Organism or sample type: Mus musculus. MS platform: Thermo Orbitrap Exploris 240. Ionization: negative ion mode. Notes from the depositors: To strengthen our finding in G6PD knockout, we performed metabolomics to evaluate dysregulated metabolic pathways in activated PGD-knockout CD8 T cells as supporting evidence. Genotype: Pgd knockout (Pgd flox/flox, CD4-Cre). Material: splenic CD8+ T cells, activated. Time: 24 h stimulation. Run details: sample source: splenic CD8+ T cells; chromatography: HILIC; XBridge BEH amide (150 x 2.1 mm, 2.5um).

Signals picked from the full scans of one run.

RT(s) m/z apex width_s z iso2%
205 214.783 6.7e4 38 - -
205 216.781 5.8e4 38 - -
207 256.237 6.6e5 28 - -
207 169.834 6.2e5 18 - -
207 173.829 6.1e4 52 - -
207 135.895 5.6e4 31 - -
208 132.868 8.5e5 11 - -
208 98.967 8.4e5 7 - -
208 171.832 3.3e5 40 - -
209 167.837 4.2e5 41 - -
210 178.051 2.7e5 27 - -
210 74.962 5.3e4 49 - -
211 255.226 3.7e4 6 - -
214 142.917 3.9e5 27 - -
214 140.919 3.9e5 16 - -
214 169.850 2.1e5 26 - -
214 241.217 2.1e5 28 1 -
214 167.852 1.3e5 34 - -
214 259.731 9.9e4 11 - -
214 267.748 7.2e4 12 - -
214 434.083 5.4e4 20 1 33
214 217.779 5.3e4 29 - -
214 269.746 4.6e4 27 - -
214 114.896 4.3e4 20 - -
214 116.894 4.0e4 20 - -
214 205.901 3.7e4 10 - -
215 342.246 1.2e5 27 1 -
215 370.277 5.9e4 25 1 -
216 87.009 5.8e5 11 - -
216 227.202 5.8e5 26 1 -
216 213.784 3.3e5 28 - -
216 215.782 2.1e5 28 - -
216 136.878 1.1e5 24 - -
216 257.734 9.9e4 12 - -
216 160.843 8.8e4 16 - -
216 162.841 4.4e4 15 - -
216 158.845 4.1e4 15 - -
216 218.896 4.0e4 18 - -
218 132.868 7.8e5 5 - -
218 176.817 5.4e5 20 - -
